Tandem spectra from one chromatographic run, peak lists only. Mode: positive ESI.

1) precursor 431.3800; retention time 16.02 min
149.0956 5
150.0987 4
151.0750 3
163.1109 4
164.1148 3
165.0907 62
166.0940 45
167.0698 14
167.0961 9
175.1111 3
177.0902 6
178.0941 5
191.1066 6
192.1097 4
202.1315 3
205.1222 9
206.1255 9
207.1273 3
219.1376 6
220.1409 5
234.1563 4
290.2183 2
311.2944 7
312.2970 5
402.3441 10
403.3478 5
412.3612 3
431.3803 100

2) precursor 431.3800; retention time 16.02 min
149.1124 5
163.1632 13
164.1587 10
165.1039 100
166.1095 67
167.1010 30
175.1570 6
176.1299 5
177.1367 7
179.1476 4
191.1160 9
192.1068 6
205.1252 21
206.1419 19
207.1394 10
219.1222 10
220.1663 11
234.2369 5
290.2032 5
311.3195 12
312.3769 6
343.0462 4
360.3824 5
374.3592 6
402.3841 28
403.3541 21
412.3860 34
413.3864 28

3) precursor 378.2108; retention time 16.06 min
109.1201 13
111.1134 36
113.0480 26
123.1147 38
125.0343 6
141.1170 26
157.1536 55
167.1641 7
171.1898 9
177.1336 7
215.2617 9
231.1471 7
245.1569 7
248.1250 40
259.1725 8
290.3437 9
301.1381 9
318.0984 24
319.3515 8
320.2911 7
334.2798 7
343.2821 17
349.2901 15
358.3632 12
359.3549 27
360.3094 100
361.3026 68
369.2650 12

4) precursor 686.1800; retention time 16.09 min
149.0442 3
207.0317 4
223.0630 49
225.0424 18
266.9983 8
281.0503 43
285.0088 23
297.0817 5
299.0609 38
341.0169 13
355.0691 100
359.0276 13
371.1006 4
429.0873 14

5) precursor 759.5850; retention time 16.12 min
184.1370 36
281.0831 39
282.0986 26
311.2905 15
327.1512 19
429.1388 32
430.0790 25
441.2247 24
503.2765 28
504.2146 37
515.5228 19
569.3166 16
571.3015 35
572.5308 14
573.3378 28
574.4606 15
618.6204 35
627.3278 15
629.3990 68
635.5306 73
671.4797 18
685.4572 21
699.4739 90
700.4784 74
701.5596 26
713.5312 17
741.4686 100
742.5553 42

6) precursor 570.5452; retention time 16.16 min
123.1546 5
135.1729 9
137.1306 5
149.1536 5
225.2332 46
254.3156 19
272.2998 100
328.3666 16
496.5732 15
514.6133 4
535.4368 4
552.7297 10
553.5018 28

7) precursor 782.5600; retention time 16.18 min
184.1055 100
185.0376 18
186.0315 3

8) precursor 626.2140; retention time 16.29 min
149.0443 6
223.0628 33
225.0424 13
237.0798 5
239.0936 3
263.2542 4
266.9980 7
281.0501 24
283.2632 3
285.0087 26
297.0781 2
299.0611 23
341.0167 18
355.0690 100
359.0261 17
371.1003 4
407.7220 2
429.0858 6
620.4613 2

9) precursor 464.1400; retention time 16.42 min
97.0639 9
99.0434 7
105.8926 5
131.1509 5
149.0449 26
194.7701 5
205.1014 6
326.9904 6
341.0193 17
342.0179 11
343.0145 100
359.0245 10
360.0260 14
361.0260 91
431.0869 33

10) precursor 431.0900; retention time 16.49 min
147.0653 8
149.0447 46
150.0432 6
151.0411 13
165.0907 11
166.0941 5
167.0550 8
225.0422 7
227.0395 4
311.2938 28
312.2974 6
325.9866 3
326.9833 8
341.0174 24
342.0178 40
343.0149 100
344.9939 3
359.0277 24
360.0282 36
361.0257 94
431.0861 9

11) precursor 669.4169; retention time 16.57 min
279.1544 17
283.3250 41
311.3529 50
312.2380 14
325.3315 21
337.2507 12
364.9757 13
367.0977 21
369.3124 13
395.2575 17
425.1812 14
440.9857 16
465.4158 12
469.3066 13
539.2061 53
555.3917 15
580.6937 14
581.4991 23
593.4783 20
595.5229 20
609.3988 35
610.7336 13
611.5325 91
613.0926 13
623.4346 16
651.5132 100
652.5148 19
660.7975 19

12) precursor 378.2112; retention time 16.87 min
85.1094 10
95.0982 17
99.1176 51
101.0922 22
113.1346 31
117.1030 7
123.1263 36
125.1299 7
139.1537 7
141.0910 24
142.1692 15
155.1263 7
157.1356 31
159.1516 8
192.0984 7
230.8686 14
236.1818 8
248.2568 30
290.2780 18
311.2063 12
318.2361 23
320.2512 11
343.1457 17
359.6914 30
360.4145 100
361.2921 80
363.3863 7
369.7480 7

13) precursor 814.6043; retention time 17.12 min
113.9014 3
146.9815 34
165.9718 3
184.0730 72
217.8927 2
250.0512 2
273.9944 3
281.1479 3
309.3569 3
364.0725 3
411.2443 3
502.7512 4
509.6741 3
516.1511 4
582.5650 4
609.4883 19
631.4681 100
656.0560 4
755.4641 16

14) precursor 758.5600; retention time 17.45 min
184.0466 100
185.0338 20
186.0041 4

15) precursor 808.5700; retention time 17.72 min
184.0533 100
185.0576 16
623.5383 2
624.5154 6
747.5879 11
748.5568 60
749.6110 14

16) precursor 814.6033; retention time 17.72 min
91.0538 3
93.1278 3
95.0852 6
98.9796 3
119.0837 3
124.8417 2
131.1749 3
146.9821 3
155.8072 3
184.0730 100
192.0991 2
283.8107 3
289.0129 3
341.3035 8
342.3074 9
343.3119 6
502.3276 25
503.3352 7
504.3410 8
599.5141 3
627.5347 4
629.5417 23
814.5975 11

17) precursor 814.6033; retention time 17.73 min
184.0942 4
502.3812 5
627.6313 10
628.6636 18
629.6038 100
672.7142 4
673.6373 19
674.6665 3
754.6534 4
755.6213 6
756.6299 50
779.7137 3
796.6948 5
797.5863 3

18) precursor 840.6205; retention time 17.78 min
184.2096 9
350.3617 4
464.1755 7
478.3932 4
499.2697 8
500.5468 5
501.3546 4
502.5140 18
526.4116 6
540.7129 6
570.4972 8
629.7749 5
653.5463 6
655.5900 58
656.2021 8
657.5125 13
710.7288 4
752.7451 5
780.7554 30
781.6940 100
782.7422 91
797.0496 5
799.7163 8
805.7314 13
808.8302 7
810.8061 6
822.7538 58
823.7559 19

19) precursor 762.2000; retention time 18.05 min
120.9660 11
164.0080 22
184.0730 74
223.0630 68
224.0631 16
225.0444 26
227.0399 9
266.9993 9
281.0504 50
282.0514 20
283.0476 26
285.0087 39
286.0075 10
287.0060 20
299.0614 46
300.0621 16
301.0572 19
341.0159 13
343.0149 11
355.0693 100
356.0700 55
357.0672 89
359.0279 13
361.0254 10
429.0882 8
431.0869 15
599.5037 19
621.4846 29

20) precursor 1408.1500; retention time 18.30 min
685.6707 2
686.6800 3
703.7379 88
704.6554 100
705.6045 20
717.7460 4
718.7081 4
886.2466 7
886.9524 67
887.7939 72
888.7267 18

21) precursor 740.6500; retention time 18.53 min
184.0748 100
185.0627 22
186.0424 5
599.5989 4
710.8754 17
721.8030 7
722.7701 10

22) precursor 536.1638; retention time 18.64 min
147.0657 10
149.0449 60
167.0554 9
221.0845 15
223.0636 12
225.0429 5
239.0949 6
281.0509 100
299.0616 86
326.9656 13
341.0180 15
344.9764 24
355.0700 3
359.0284 14
415.0366 51
503.1080 2

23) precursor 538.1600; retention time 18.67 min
147.0654 17
149.0445 100
150.0433 15
151.0413 25
167.0549 18
221.0839 20
223.0652 15
225.0563 8
281.0503 89
282.0508 43
283.0475 95
299.0609 78
300.0617 40
301.0582 92
326.9648 6
327.9644 6
328.9625 17
341.0165 8
343.0147 19
344.9751 17
345.9760 13
346.9730 33
359.0273 7
360.0277 7
361.0255 15
415.0346 13
416.0358 15
417.0340 90

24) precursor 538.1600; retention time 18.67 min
281.0826 7
282.0688 4
283.0627 9
299.0050 2
301.0252 2
504.1895 4
505.1442 37
520.2627 14
521.1723 100
521.8490 3

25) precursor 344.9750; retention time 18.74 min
201.1818 11
247.0514 36
283.3216 53
300.1323 25
301.1626 36
303.2433 30
327.3573 100
329.0728 27

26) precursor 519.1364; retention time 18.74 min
124.9812 4
147.0653 14
149.0445 83
167.0556 13
173.0551 4
200.1583 5
221.0842 14
225.0454 7
239.0938 8
245.0977 5
266.0199 4
275.3071 5
281.0504 100
299.0610 92
309.9230 5
326.9648 10
339.2801 5
341.0168 15
344.9755 30
359.0296 7
402.1206 5
415.0350 26
431.7160 5

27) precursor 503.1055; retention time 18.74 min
147.0653 18
149.0446 100
167.0549 15
221.0840 24
239.0944 9
281.0504 80
299.0611 70
326.9651 21
341.0172 19
344.9757 41
359.0276 19
415.0357 51

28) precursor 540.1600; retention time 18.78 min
147.0649 9
149.0445 67
149.0624 9
150.0435 14
151.0411 41
167.0550 11
223.0792 13
281.0510 24
282.0505 23
283.0472 100
284.0485 36
285.0446 37
299.0615 19
300.0621 24
301.0580 82
302.0592 29
303.0551 38
343.0147 10
344.0143 8
345.0155 12
346.9730 23
347.9705 10
348.9697 20
361.0272 14
363.0239 10
417.0341 30
418.0330 17
419.0311 83

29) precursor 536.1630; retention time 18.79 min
147.0654 11
149.0446 57
167.0550 9
221.0840 14
223.0631 13
225.0426 4
239.0943 6
281.0504 100
299.0611 92
326.9648 11
341.0172 15
344.9758 21
355.0697 3
359.0278 15
415.0357 58
503.1075 3

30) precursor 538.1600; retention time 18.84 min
147.0656 15
149.0444 97
150.0435 14
151.0409 29
167.0550 17
221.0836 18
223.0683 12
223.0744 12
225.0552 8
240.0934 5
281.0501 83
282.0507 40
283.0473 100
299.0608 75
300.0613 31
301.0577 88
326.9641 7
328.9620 21
341.0168 7
343.0143 18
344.9748 14
345.9736 9
346.9726 40
359.0271 6
361.0256 16
415.0329 8
416.0380 9
417.0339 61

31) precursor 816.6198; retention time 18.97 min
184.1624 5
631.7275 14
675.6993 19
758.7530 100
759.5919 3
799.7043 3

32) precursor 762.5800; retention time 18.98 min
124.9994 4
184.0730 100
185.0766 41
186.0773 45
187.0807 10

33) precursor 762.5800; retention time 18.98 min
184.0408 100
185.0489 49
186.0425 47
187.0509 11

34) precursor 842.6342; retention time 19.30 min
136.0886 3
146.9815 36
176.0563 2
184.0731 39
187.1421 2
225.0350 3
277.1159 3
364.1934 3
404.9311 3
598.4589 3
637.5220 18
652.9220 3
659.4996 100
783.4943 14

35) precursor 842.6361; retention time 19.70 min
184.0496 31
550.3835 6
657.6887 9
782.5435 14
783.6243 91
784.7545 100
788.6691 2
810.9555 2
819.6618 2
825.5148 2

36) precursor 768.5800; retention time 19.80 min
184.0955 100
185.0662 19
186.0793 4
526.4745 5
527.4365 7
528.4630 2
587.6656 3
709.7451 4

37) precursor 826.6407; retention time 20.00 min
184.0825 25
462.7198 8
463.4692 9
464.4725 14
545.4865 13
546.4368 10
552.6877 6
641.6713 17
643.6951 7
685.5325 6
696.5619 6
764.7497 6
766.9764 20
767.6275 100
768.7679 94
769.6001 6
780.7857 7
782.7894 6
783.5266 6
784.7979 8
790.7131 13
791.9755 6
794.7974 7
796.6600 21
797.2908 6
806.8101 8
808.6606 14
809.7726 10

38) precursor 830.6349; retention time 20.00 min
104.0762 3
104.1074 3
113.9009 2
146.9816 22
162.9561 6
176.9391 3
184.0728 58
185.0767 7
224.8074 2
225.0265 3
288.9203 3
291.3319 3
366.7981 3
389.4707 3
396.1790 3
445.2706 4
557.3587 2
557.3992 3
557.8702 4
607.4674 5
646.5528 14
647.4261 7
647.5607 100
651.9081 3
665.4641 3
731.4880 3
771.5538 26

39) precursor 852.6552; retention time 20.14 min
184.2366 4
242.0829 5
435.3715 3
490.5394 12
586.6614 3
597.4981 4
598.5128 4
610.6041 3
627.7101 4
648.5380 3
669.6032 8
681.7191 4
735.7049 24
791.8898 4
792.7435 25
793.6644 100
794.8224 95
795.7768 4
804.5018 5
808.9033 4
817.6512 4
818.4426 6
821.3684 8
822.4394 11
832.8992 5
834.0446 10
834.8788 14
835.7554 9

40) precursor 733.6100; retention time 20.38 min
184.0985 100
185.1104 30
186.1345 11
715.7891 19

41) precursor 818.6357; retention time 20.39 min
184.0166 17
677.6425 3
690.0202 4
758.7838 3
759.6960 24
760.7260 100
761.4264 3

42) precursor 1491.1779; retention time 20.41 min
713.7455 2
731.6669 56
745.7147 3
760.6784 77
774.6929 9
943.1484 9
943.7841 100

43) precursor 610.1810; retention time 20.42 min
147.0655 3
149.0447 16
167.0551 3
221.0842 31
225.0426 2
239.0945 11
266.9988 8
281.0507 19
285.0091 25
299.0613 16
326.9651 2
344.9762 4
355.0694 100
356.0699 3
400.9842 15
415.0360 10
418.9950 6
489.0549 2

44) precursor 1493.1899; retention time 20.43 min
714.7690 2
731.6401 36
732.6674 45
733.7229 20
746.7271 4
747.7611 2
760.6588 39
761.6737 70
762.6436 29
774.6234 7
775.7450 8
776.8133 3
943.7379 50
944.7571 100
945.7400 58

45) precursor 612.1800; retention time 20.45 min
149.0446 27
221.0840 38
222.0841 12
223.0803 13
239.0944 15
240.0949 5
241.0913 5
266.9981 8
268.9951 5
281.0503 18
282.0511 9
283.0475 12
285.0088 26
286.0091 13
287.0064 16
299.0612 16
300.0616 9
301.0581 10
355.0694 76
356.0701 58
357.0671 100
400.9831 7
401.9839 8
402.9818 18
415.0363 5
416.0363 7
417.0342 12
420.9914 6

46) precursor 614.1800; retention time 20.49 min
149.0444 21
151.0412 11
221.0836 25
222.0843 13
223.0803 26
239.0943 11
241.0908 9
268.9952 10
281.0509 10
282.0510 9
283.0473 19
285.0085 15
286.0089 11
287.0055 23
288.0058 7
289.0038 8
299.0609 8
301.0577 16
355.0693 24
356.0699 34
357.0668 100
358.0669 57
359.0646 60
402.9806 11
403.9819 8
404.9795 13
417.0345 9
419.0315 10

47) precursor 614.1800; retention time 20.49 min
221.1525 5
223.0902 4
281.0898 3
282.0727 2
283.0534 5
284.0521 2
355.0922 21
356.1255 33
357.0582 100
358.0786 58
359.0420 53
359.7262 2
373.0811 6
374.1071 3
375.0798 4
580.2126 3
581.1575 11
596.5055 3
597.2055 7

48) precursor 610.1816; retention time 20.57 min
147.0656 2
149.0446 15
167.0550 2
221.0840 28
239.0944 11
266.9986 8
281.0505 17
285.0090 23
299.0611 15
326.9652 2
344.9759 4
355.0693 100
400.9839 15
415.0358 11
418.9947 5
489.0543 2

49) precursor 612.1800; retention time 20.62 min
147.0648 5
149.0446 27
151.0413 5
221.0839 42
222.0852 10
223.0800 13
239.0944 14
241.0914 6
266.9976 11
268.9965 7
281.0507 17
282.0513 7
283.0478 13
285.0089 33
286.0083 12
287.0061 29
299.0609 18
300.0616 6
301.0585 18
346.9735 5
355.0693 68
356.0701 43
357.0670 100
400.9810 5
401.9845 6
402.9821 23
417.0340 13
420.9925 8

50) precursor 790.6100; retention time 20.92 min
124.9996 3
184.0730 100
185.0767 41
186.0774 40
187.0807 9

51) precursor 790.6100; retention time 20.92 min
184.0635 100
185.0755 42
186.0626 31
187.1021 6

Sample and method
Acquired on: LTQ Velos ETD
Sample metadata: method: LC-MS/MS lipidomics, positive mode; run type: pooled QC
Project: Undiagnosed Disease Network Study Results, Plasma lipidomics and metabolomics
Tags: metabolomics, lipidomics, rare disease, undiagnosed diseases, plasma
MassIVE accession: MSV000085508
